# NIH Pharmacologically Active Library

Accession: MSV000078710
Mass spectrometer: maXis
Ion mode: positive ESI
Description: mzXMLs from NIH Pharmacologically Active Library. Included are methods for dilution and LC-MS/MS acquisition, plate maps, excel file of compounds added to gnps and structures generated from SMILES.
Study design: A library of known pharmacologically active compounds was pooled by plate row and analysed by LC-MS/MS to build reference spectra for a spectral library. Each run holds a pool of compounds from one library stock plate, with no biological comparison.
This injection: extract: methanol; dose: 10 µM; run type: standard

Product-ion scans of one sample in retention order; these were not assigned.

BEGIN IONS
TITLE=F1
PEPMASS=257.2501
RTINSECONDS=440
107.087 44
111.078 38
123.974 30
145.075 29
154.068 31
156.075 44
171.103 100
172.075 31
172.113 91
185.113 34
197.111 51
198.134 49
203.880 31
211.131 39
212.138 26
235.159 47
251.017 34
255.085 34
END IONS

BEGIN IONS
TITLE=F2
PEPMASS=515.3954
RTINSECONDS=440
106.070 94
133.079 78
175.118 94
184.887 90
200.865 100
203.051 88
203.102 88
229.176 80
232.129 76
251.121 88
301.294 78
312.193 73
318.779 82
364.418 76
455.992 76
512.826 82
513.348 76
513.696 76
END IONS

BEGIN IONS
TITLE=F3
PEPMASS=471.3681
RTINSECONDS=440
119.085 11
133.987 10
151.115 11
156.021 10
174.035 12
198.149 11
213.015 10
249.182 11
250.062 56
306.127 47
307.128 15
362.188 94
363.183 12
418.239 10
418.344 10
451.519 13
451.676 11
471.364 100
END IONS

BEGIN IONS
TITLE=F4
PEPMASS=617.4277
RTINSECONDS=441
137.129 27
147.098 24
218.084 26
226.976 25
229.191 27
240.065 25
265.086 28
278.941 26
399.228 23
407.281 25
448.252 27
475.177 23
497.397 23
514.188 23
540.456 25
578.330 24
582.295 23
617.425 100
END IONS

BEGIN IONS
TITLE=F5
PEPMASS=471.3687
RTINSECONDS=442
107.056 10
168.887 9
169.094 12
174.034 14
205.138 9
206.089 9
237.871 9
250.064 66
251.063 9
306.124 40
307.128 17
327.123 9
331.867 10
362.188 100
363.192 12
369.370 9
413.263 10
418.251 11
END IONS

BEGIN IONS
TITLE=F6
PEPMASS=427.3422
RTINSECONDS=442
115.059 13
170.001 9
175.143 8
189.804 11
201.040 11
224.098 9
224.142 10
231.175 10
317.196 8
351.160 9
360.674 8
367.197 8
369.191 8
385.235 8
402.008 10
418.389 9
425.312 11
427.338 100
END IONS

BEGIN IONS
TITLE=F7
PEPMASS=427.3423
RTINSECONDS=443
123.122 20
147.049 12
161.148 14
203.219 17
221.199 15
224.071 13
241.946 12
262.178 16
265.229 17
266.202 16
289.147 16
363.078 16
378.054 12
382.295 14
408.302 13
413.271 15
424.313 26
427.337 100
END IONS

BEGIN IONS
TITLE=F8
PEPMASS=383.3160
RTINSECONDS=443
112.925 31
135.114 36
149.042 31
158.091 21
177.154 22
197.028 31
213.064 29
217.192 29
222.221 29
222.827 25
316.165 34
323.240 23
353.191 31
377.215 23
377.284 26
380.259 27
381.339 29
383.317 100
END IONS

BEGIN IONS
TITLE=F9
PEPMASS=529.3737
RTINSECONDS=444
125.100 13
146.006 13
163.143 13
184.897 14
193.925 15
227.192 13
235.245 15
255.124 16
293.185 22
327.209 13
388.272 20
443.314 13
451.117 13
479.462 15
497.354 13
526.376 14
527.322 18
529.368 100
END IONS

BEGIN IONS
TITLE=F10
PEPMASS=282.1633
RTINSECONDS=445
106.050 60
107.049 56
115.057 33
117.070 46
120.054 32
123.081 65
128.067 57
173.121 32
180.082 38
181.093 32
183.068 54
198.127 36
226.097 100
227.120 32
238.092 55
252.112 33
266.134 34
282.161 49
END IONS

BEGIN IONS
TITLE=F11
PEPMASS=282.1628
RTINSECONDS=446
91.057 19
105.045 26
106.054 18
119.087 31
120.065 30
120.094 18
123.080 19
146.098 19
161.083 18
163.112 32
180.079 25
183.070 19
198.102 26
198.150 20
211.103 19
226.098 100
252.121 28
266.128 21
END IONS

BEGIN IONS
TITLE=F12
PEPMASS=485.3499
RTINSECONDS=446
124.087 13
134.080 12
175.154 13
188.023 15
197.039 12
217.189 12
234.187 12
273.888 13
297.193 12
306.209 13
317.178 11
331.135 13
355.226 14
397.040 12
403.422 11
420.423 13
482.253 13
485.346 100
END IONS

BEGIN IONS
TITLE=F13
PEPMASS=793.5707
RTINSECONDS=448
157.124 97
233.070 75
256.199 72
281.079 74
284.909 59
286.157 69
309.124 64
373.182 89
422.724 67
438.275 95
466.718 80
473.319 57
473.986 100
519.259 67
521.361 64
604.421 61
605.409 77
758.530 80
END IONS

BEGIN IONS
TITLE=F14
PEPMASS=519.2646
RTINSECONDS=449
137.008 6
164.046 6
177.053 7
178.122 6
185.895 7
203.988 6
244.140 7
251.043 10
267.112 6
276.195 6
284.828 6
296.069 7
363.182 9
423.256 8
429.961 6
481.254 6
481.333 6
519.259 100
END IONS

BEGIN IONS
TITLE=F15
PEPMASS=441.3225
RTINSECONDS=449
95.088 19
97.105 15
137.132 18
162.130 15
197.103 17
210.128 14
226.032 20
237.107 22
285.134 20
286.184 14
310.248 15
354.243 17
362.188 17
389.925 14
397.980 15
401.286 16
438.242 19
441.321 100
END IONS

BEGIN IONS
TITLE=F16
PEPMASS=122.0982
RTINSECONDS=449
55.637 43
96.516 61
97.097 36
97.748 47
101.146 55
102.215 45
106.070 100
107.075 61
108.513 21
118.411 11
END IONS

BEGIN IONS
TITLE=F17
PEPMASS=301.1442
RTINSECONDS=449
171.077 67
190.100 60
191.166 80
194.835 65
197.100 60
202.151 61
204.984 96
227.012 60
230.145 77
232.144 65
245.186 60
254.196 60
259.180 63
261.875 60
272.194 61
277.165 68
286.212 100
287.224 60
END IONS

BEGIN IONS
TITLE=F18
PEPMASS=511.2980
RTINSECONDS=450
139.153 16
173.098 16
208.059 17
220.120 17
229.154 45
242.148 18
270.189 16
273.799 18
275.117 100
276.111 16
314.028 21
323.222 16
356.029 16
398.199 21
483.401 20
484.325 19
508.383 21
511.296 98
END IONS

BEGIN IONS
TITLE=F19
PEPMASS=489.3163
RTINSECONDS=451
141.011 22
151.164 16
166.875 19
172.081 22
228.057 21
251.046 57
253.081 17
265.064 33
266.071 22
270.068 22
307.111 100
321.121 47
363.164 45
373.348 18
469.370 18
475.298 17
478.169 17
487.365 26
END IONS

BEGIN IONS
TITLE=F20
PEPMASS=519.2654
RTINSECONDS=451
132.052 3
135.121 3
184.895 3
215.240 3
251.053 5
262.153 5
266.225 3
307.104 6
350.198 3
402.983 4
435.974 3
437.097 4
479.257 5
481.360 3
503.237 4
511.002 4
517.369 11
519.261 100
END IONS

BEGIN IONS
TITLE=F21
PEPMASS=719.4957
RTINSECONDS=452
51.950 14
117.094 15
186.117 18
247.050 13
259.100 19
304.158 15
342.266 15
366.900 14
439.213 28
462.120 14
472.727 13
480.819 14
519.263 56
586.207 14
633.485 14
661.346 14
661.464 20
719.489 100
END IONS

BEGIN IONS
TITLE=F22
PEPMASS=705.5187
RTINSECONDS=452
178.085 20
197.990 23
326.167 20
346.169 21
361.298 18
420.256 19
427.275 22
435.310 21
472.480 19
495.266 18
513.033 25
524.347 18
535.241 17
640.432 24
661.469 21
663.462 19
701.444 21
705.515 100
END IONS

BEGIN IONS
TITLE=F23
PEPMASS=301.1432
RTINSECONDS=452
107.089 30
141.071 25
148.116 28
172.156 26
173.916 30
174.093 25
198.131 32
212.141 22
212.238 23
215.833 22
230.151 23
245.171 24
258.194 26
272.201 24
282.222 25
286.215 100
287.224 44
288.229 34
END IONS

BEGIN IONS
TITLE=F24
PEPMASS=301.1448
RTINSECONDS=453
107.050 6
139.898 6
145.094 7
145.120 8
155.201 6
158.088 7
174.095 10
212.237 10
230.157 19
245.187 10
272.200 14
273.202 13
277.167 8
280.046 7
285.044 6
286.215 100
287.222 42
288.228 13
END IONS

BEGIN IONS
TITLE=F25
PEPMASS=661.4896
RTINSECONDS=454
231.075 18
311.185 17
327.068 17
367.907 17
385.200 18
439.211 23
495.253 37
495.272 24
496.273 35
497.269 24
519.255 33
551.326 28
552.341 21
606.223 17
612.246 17
629.439 19
659.484 37
661.486 100
END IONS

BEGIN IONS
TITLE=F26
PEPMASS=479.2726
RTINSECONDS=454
95.086 6
101.131 6
124.118 8
135.906 7
148.128 6
148.974 6
210.134 6
216.043 6
246.063 6
251.048 20
252.052 15
253.048 8
308.118 15
364.155 6
392.228 6
470.850 6
477.411 6
479.266 100
END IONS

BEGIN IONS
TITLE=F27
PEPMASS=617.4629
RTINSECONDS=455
154.090 20
156.087 21
211.097 22
255.181 24
261.157 21
264.025 20
264.067 24
302.102 20
335.203 21
414.243 24
429.197 25
443.327 23
477.144 24
491.768 27
519.949 26
615.342 28
615.441 24
617.459 100
END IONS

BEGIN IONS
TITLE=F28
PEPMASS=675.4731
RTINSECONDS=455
148.019 21
217.092 21
235.016 19
297.090 19
310.045 19
314.197 19
442.707 27
449.264 19
495.240 19
495.274 23
534.323 20
562.025 20
600.342 24
629.478 19
632.378 20
635.530 20
672.447 19
675.467 100
END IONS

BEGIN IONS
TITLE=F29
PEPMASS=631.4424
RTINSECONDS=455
122.097 12
158.108 14
184.984 12
201.170 13
205.082 19
221.240 12
282.042 12
283.021 12
284.152 17
416.169 14
420.096 13
516.220 12
519.281 15
574.411 16
575.360 22
605.419 12
628.739 16
631.442 100
END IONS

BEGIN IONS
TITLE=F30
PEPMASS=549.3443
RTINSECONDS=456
57.059 55
107.962 45
133.065 78
135.044 45
167.071 48
185.081 50
207.159 44
225.071 86
233.110 42
256.173 44
274.046 43
290.913 43
315.147 70
348.241 43
437.966 50
478.290 43
491.353 48
549.344 100
END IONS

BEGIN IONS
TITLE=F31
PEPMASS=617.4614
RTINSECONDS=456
122.099 76
147.093 85
175.072 100
182.029 75
224.279 97
241.108 75
256.100 93
309.246 66
314.878 68
335.247 68
375.149 63
429.139 90
498.286 64
505.254 63
517.243 66
533.206 85
571.439 95
615.337 66
END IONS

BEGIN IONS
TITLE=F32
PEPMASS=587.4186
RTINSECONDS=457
151.152 14
176.027 14
299.155 12
305.172 11
305.373 11
310.129 14
335.262 10
369.210 10
444.715 10
465.523 12
519.244 21
520.261 16
528.671 11
544.428 16
545.365 14
568.356 11
571.515 11
587.411 100
END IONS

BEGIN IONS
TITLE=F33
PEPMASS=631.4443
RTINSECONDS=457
174.123 25
177.095 24
181.190 19
207.070 19
212.933 27
215.097 20
220.179 20
252.090 20
278.041 19
278.137 19
281.055 20
294.222 21
353.831 29
381.218 22
472.289 19
628.709 22
629.398 21
631.439 100
END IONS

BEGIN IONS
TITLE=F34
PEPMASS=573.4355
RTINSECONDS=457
107.966 36
115.071 54
184.893 42
185.889 39
214.172 38
245.217 38
273.213 39
292.303 45
309.201 35
322.800 41
346.795 35
354.078 42
445.177 59
461.296 38
515.366 41
519.300 50
541.483 44
573.433 100
END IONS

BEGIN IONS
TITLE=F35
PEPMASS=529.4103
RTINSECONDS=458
137.064 12
140.148 12
161.065 11
163.080 12
179.949 13
207.061 10
209.080 10
215.210 12
238.907 12
266.056 10
326.206 12
338.216 12
355.237 11
467.328 11
474.359 10
526.312 16
527.428 14
529.405 100
END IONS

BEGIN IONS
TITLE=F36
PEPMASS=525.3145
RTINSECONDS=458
85.886 15
95.086 16
122.095 14
122.884 16
157.019 14
161.057 16
172.099 20
184.892 14
229.152 18
275.119 100
287.188 16
293.130 17
370.052 16
425.442 15
443.306 17
452.391 17
485.403 17
522.271 16
END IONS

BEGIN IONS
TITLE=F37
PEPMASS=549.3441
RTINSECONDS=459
107.081 24
123.080 21
135.116 23
139.094 21
167.071 44
185.078 29
225.079 100
293.162 22
354.731 21
377.185 25
379.123 23
437.211 24
439.227 28
453.448 23
506.354 23
547.335 28
547.388 21
549.341 26
END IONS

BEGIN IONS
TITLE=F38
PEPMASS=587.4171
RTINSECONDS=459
184.060 23
214.164 22
225.037 19
234.205 21
235.047 19
344.342 19
390.767 19
393.187 22
393.277 18
414.320 20
487.448 19
512.605 18
519.265 41
531.260 23
543.292 21
549.414 18
585.566 20
587.414 100
END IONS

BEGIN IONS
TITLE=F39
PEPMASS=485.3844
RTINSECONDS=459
129.984 18
131.000 16
133.045 17
199.129 15
223.110 15
241.149 17
277.179 14
300.917 15
316.222 17
370.167 14
384.236 15
388.669 15
441.209 14
443.273 14
482.351 14
483.295 14
483.375 14
485.383 100
END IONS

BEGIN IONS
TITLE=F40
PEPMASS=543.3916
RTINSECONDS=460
110.061 13
145.106 12
184.895 11
185.896 14
190.908 16
193.197 11
248.247 15
289.141 12
300.859 15
323.917 12
403.186 14
403.318 12
408.218 12
413.264 12
434.250 16
455.342 13
541.405 20
543.389 100
END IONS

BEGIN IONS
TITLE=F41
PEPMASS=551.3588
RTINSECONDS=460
60.984 34
124.047 40
127.116 34
139.073 36
151.078 39
155.065 35
161.004 36
168.980 36
171.077 39
184.889 44
207.053 41
225.076 65
365.274 36
437.176 34
509.369 39
548.854 35
549.354 48
551.352 100
END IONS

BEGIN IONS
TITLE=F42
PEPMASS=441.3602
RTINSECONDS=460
129.988 60
132.082 100
135.116 90
186.020 76
187.148 69
189.154 63
229.134 74
233.152 87
239.076 71
259.219 61
260.238 69
265.242 81
345.654 85
359.209 76
363.169 60
374.294 76
427.846 76
439.384 60
END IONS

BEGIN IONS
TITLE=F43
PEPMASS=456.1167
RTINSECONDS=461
110.914 20
119.997 28
169.971 28
200.953 20
201.939 60
203.944 60
211.937 32
215.899 34
217.906 29
229.104 24
231.116 22
233.914 40
235.905 27
247.110 56
287.928 100
289.922 31
335.112 41
454.425 39
END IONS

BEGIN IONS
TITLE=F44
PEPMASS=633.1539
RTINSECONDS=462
160.923 17
163.072 15
166.064 16
171.105 16
184.899 19
220.758 15
227.032 15
235.123 16
259.174 16
303.058 15
353.195 15
356.079 28
357.077 15
417.037 16
495.328 16
630.727 15
631.421 50
633.154 100
END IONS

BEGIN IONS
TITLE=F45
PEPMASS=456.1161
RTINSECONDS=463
88.020 54
109.111 20
171.968 20
184.934 46
201.941 100
202.935 18
203.939 36
211.936 89
213.932 31
215.900 30
229.099 30
233.914 30
247.119 21
287.922 85
288.930 20
289.918 33
335.109 48
337.115 24
END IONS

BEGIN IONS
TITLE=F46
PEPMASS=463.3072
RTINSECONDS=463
135.001 100
141.049 95
185.138 68
207.093 84
244.112 73
245.189 77
262.855 66
266.167 70
280.132 68
292.916 79
323.118 86
334.013 75
337.097 68
351.172 82
352.186 73
407.253 95
423.286 82
461.341 84
END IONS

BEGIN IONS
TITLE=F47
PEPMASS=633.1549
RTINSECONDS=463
149.055 14
155.112 14
159.081 14
223.062 22
247.153 16
281.049 14
283.024 17
284.030 20
300.075 22
337.017 18
357.062 28
358.069 14
513.282 15
587.378 15
595.509 15
609.053 15
631.395 61
633.150 100
END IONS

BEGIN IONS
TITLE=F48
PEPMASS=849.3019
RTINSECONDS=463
129.997 13
158.083 12
185.927 13
185.968 14
191.128 14
201.943 44
203.941 26
219.899 14
287.927 55
289.921 40
290.921 19
335.109 30
339.119 12
456.110 81
457.116 40
458.110 100
459.118 37
518.339 12
END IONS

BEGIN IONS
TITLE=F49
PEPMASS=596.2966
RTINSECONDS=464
102.090 3
122.097 5
133.109 3
137.997 3
228.144 3
242.842 3
270.074 3
323.232 3
331.214 3
350.328 3
385.168 3
441.215 6
497.136 3
497.280 18
593.293 7
593.393 5
594.301 9
596.292 100
END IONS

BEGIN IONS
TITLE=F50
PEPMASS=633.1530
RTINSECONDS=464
123.120 50
147.083 42
158.985 53
174.139 53
183.870 45
184.886 46
226.050 44
244.131 43
248.130 46
267.151 52
273.114 43
281.149 50
293.157 54
293.167 45
357.071 71
534.540 46
631.416 100
633.146 56
END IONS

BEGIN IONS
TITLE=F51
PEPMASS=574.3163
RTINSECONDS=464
116.017 100
126.141 32
147.114 32
203.105 45
242.992 69
259.169 37
291.125 36
305.077 42
347.176 54
361.139 46
368.143 36
390.140 31
417.202 42
445.200 43
487.203 57
537.304 45
543.258 71
544.271 38
END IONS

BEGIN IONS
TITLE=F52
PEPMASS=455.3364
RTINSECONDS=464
132.989 20
154.035 20
184.911 20
204.167 20
219.152 17
231.123 19
252.874 20
253.090 20
254.202 18
289.096 20
315.168 20
326.306 20
345.152 17
367.128 18
416.827 17
452.289 17
453.342 18
455.334 100
END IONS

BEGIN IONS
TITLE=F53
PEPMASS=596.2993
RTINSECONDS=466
123.115 9
139.005 9
150.092 9
184.885 10
213.116 10
257.967 10
269.081 11
269.224 10
291.229 10
315.112 15
417.323 10
459.253 10
497.283 19
508.943 10
538.759 11
593.290 18
593.381 10
596.294 100
END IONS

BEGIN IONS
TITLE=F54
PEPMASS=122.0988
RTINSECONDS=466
93.055 44
105.064 37
106.065 100
107.073 42
120.080 35
120.095 13
END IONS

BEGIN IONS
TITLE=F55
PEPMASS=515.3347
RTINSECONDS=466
73.070 14
112.133 16
163.153 18
179.041 17
197.038 23
198.032 14
231.214 27
291.080 55
292.077 14
329.120 14
347.141 46
348.144 25
361.869 14
363.776 15
403.201 100
404.201 19
457.217 15
459.269 14
END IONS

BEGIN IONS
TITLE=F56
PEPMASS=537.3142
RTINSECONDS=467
136.918 24
176.199 36
201.862 27
226.227 31
240.867 34
252.884 25
272.799 25
276.146 25
283.021 27
296.809 25
329.074 31
337.821 30
353.319 29
499.283 30
534.490 28
534.812 35
535.325 44
537.312 100
END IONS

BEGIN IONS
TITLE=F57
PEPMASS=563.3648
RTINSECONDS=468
123.921 23
133.058 26
135.086 25
151.076 25
176.146 30
181.123 24
191.937 25
197.080 38
205.972 28
214.015 25
236.135 36
301.159 24
339.099 24
369.233 23
503.328 56
504.338 24
561.386 100
563.366 74
END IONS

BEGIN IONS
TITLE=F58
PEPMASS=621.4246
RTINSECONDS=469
206.981 17
303.779 15
305.203 13
340.350 16
354.693 19
362.786 14
374.325 14
437.222 16
441.853 18
455.206 14
467.793 14
512.285 15
618.478 14
619.456 14
619.521 19
619.660 18
619.888 14
621.422 100
END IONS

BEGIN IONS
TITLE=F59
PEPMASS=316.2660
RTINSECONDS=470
134.099 6
154.018 7
174.092 6
202.119 7
216.137 5
221.247 6
230.151 5
246.181 6
256.139 5
260.187 6
286.215 12
287.225 10
290.812 5
293.882 5
300.231 41
301.234 22
302.246 5
316.264 100
END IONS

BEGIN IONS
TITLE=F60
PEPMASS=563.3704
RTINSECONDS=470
108.078 19
153.091 18
179.073 23
181.176 20
218.138 18
234.223 20
239.091 19
254.949 18
292.208 19
333.231 19
448.257 25
501.364 21
519.357 28
560.377 21
560.409 24
560.521 22
561.396 42
563.367 100
END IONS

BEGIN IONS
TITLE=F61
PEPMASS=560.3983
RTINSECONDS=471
158.071 53
161.065 48
162.129 52
179.069 50
184.892 70
190.123 85
197.084 50
208.132 49
222.230 48
228.866 51
236.121 57
298.983 51
388.224 72
388.252 49
500.378 63
558.374 96
558.477 100
560.397 59
END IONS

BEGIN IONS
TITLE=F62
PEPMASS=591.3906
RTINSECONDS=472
117.059 77
124.122 73
134.093 77
137.062 67
145.099 64
148.125 65
231.121 80
266.254 77
349.141 94
383.304 70
477.259 68
477.333 74
481.259 85
511.785 68
512.497 76
589.328 85
589.408 100
589.517 86
END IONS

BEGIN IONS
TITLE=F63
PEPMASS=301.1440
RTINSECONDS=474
91.054 65
99.098 44
120.930 44
121.090 57
162.128 56
167.187 49
171.012 51
172.120 54
183.104 54
184.116 43
184.911 57
185.118 51
194.866 45
198.116 48
212.236 100
283.232 55
286.207 47
299.218 49
END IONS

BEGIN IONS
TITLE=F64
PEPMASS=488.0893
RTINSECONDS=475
182.924 34
183.927 24
185.932 29
200.934 87
201.943 100
202.933 65
210.929 40
211.934 53
212.931 67
213.935 39
215.902 21
247.875 57
248.209 21
249.866 34
255.951 69
424.123 22
486.390 31
486.496 22
END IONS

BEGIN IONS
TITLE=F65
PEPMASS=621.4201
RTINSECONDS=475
122.102 29
133.100 27
171.118 30
216.128 28
223.086 30
242.966 27
289.090 30
302.874 28
340.343 44
340.390 43
373.171 29
403.294 32
438.408 28
506.329 36
618.449 39
619.403 74
619.909 29
621.421 100
END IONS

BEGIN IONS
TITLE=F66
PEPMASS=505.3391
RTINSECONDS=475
101.059 33
121.101 37
151.154 33
169.988 33
252.878 35
259.097 33
308.103 35
331.146 33
341.180 41
344.227 34
349.059 36
457.919 37
462.291 39
476.781 39
502.249 36
503.372 41
503.445 33
505.334 100
END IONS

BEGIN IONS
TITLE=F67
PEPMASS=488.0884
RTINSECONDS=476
152.963 30
177.162 26
179.963 31
182.924 66
184.922 69
200.934 77
201.941 100
202.936 66
203.939 29
210.931 45
211.940 61
212.926 31
213.938 61
247.875 83
248.872 30
249.870 31
255.956 40
257.947 35
END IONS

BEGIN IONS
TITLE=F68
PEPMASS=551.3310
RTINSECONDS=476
69.021 17
123.940 24
144.074 20
164.113 25
173.129 16
184.888 26
213.154 19
250.176 16
267.064 16
270.228 17
370.228 16
446.274 19
479.253 19
484.395 19
527.395 18
548.817 17
549.427 17
551.329 100
END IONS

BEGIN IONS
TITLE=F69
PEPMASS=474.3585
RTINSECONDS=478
144.902 16
161.133 16
184.895 23
212.040 21
236.988 18
249.068 85
250.073 31
305.130 51
306.135 35
328.139 17
361.193 100
362.198 24
363.241 17
417.238 17
418.267 18
472.329 19
472.480 26
474.352 40
END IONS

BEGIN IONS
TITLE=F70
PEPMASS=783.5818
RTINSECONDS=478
189.016 4
301.142 8
302.145 3
393.298 100
394.300 24
395.305 4
413.266 63
414.268 21
415.271 3
END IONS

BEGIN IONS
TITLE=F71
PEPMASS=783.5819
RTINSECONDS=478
189.017 3
281.170 2
301.141 8
393.297 100
394.299 16
395.302 5
413.266 45
414.268 13
END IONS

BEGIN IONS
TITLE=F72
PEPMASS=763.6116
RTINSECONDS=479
162.125 4
227.954 4
281.177 6
374.288 4
375.323 4
383.269 4
390.944 4
391.294 5
393.296 100
394.301 33
395.303 12
413.265 4
522.020 5
525.605 4
614.073 4
706.497 4
749.337 4
749.528 4
END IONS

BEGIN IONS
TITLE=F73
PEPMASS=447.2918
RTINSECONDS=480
78.962 49
124.087 39
144.098 58
154.021 39
182.892 44
184.895 44
196.098 48
209.097 47
211.125 48
236.161 46
244.171 41
249.075 52
260.238 41
429.272 45
433.256 40
445.277 69
445.308 45
447.290 100
END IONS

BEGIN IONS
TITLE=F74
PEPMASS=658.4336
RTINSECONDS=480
104.978 27
117.085 27
150.124 32
173.064 26
200.166 26
201.125 27
222.946 29
246.150 58
267.148 26
289.163 27
292.153 39
301.218 30
326.839 27
327.073 30
546.303 45
598.400 46
601.332 30
658.426 100
END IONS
